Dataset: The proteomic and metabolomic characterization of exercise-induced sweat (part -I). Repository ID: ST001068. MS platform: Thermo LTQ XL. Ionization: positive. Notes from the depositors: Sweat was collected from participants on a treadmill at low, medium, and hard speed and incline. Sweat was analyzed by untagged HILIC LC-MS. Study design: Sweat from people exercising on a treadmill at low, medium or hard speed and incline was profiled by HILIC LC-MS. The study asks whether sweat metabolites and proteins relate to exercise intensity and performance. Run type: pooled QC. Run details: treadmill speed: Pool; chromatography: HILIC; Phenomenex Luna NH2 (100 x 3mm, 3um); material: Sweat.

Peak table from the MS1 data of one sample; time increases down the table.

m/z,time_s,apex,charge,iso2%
86.096,5,9.6e4,-,-
86.096,7,8.8e4,-,-
87.091,7,1.3e5,-,-
195.121,8,9.5e4,-,-
217.105,8,8.7e4,-,-
83.060,9,8.5e4,-,-
195.121,11,1.1e5,-,-
116.070,13,1.4e5,-,-
87.091,13,1.1e5,-,-
195.123,13,1.0e5,-,-
87.091,15,1.2e5,-,-
90.055,16,1.2e5,-,-
86.096,19,8.2e4,-,-
87.092,21,1.1e5,-,-
90.055,22,1.1e5,-,-
217.105,22,1.1e5,-,-
83.060,23,9.8e4,-,-
86.096,24,1.1e5,-,-
195.122,27,1.4e5,-,-
75.100,28,1.2e5,-,-
87.092,28,1.1e5,-,-
86.096,30,1.0e5,-,-
195.122,31,1.0e5,-,-
124.087,31,1.3e5,-,-
72.081,32,8.1e4,-,-
336.309,33,1.2e5,-,-
380.336,34,1.4e5,-,-
460.295,34,1.3e5,-,-
270.189,37,1.4e5,-,-
87.092,42,1.2e5,-,-
124.086,42,1.1e5,-,-
335.167,44,1.3e5,-,-
185.129,45,1.0e5,-,-
124.086,45,1.1e5,-,-
197.103,47,1.3e5,-,-
122.042,47,1.3e5,-,-
87.091,47,1.2e5,-,-
90.055,47,9.7e4,-,-
90.055,53,1.0e5,-,-
83.021,54,1.4e5,-,-
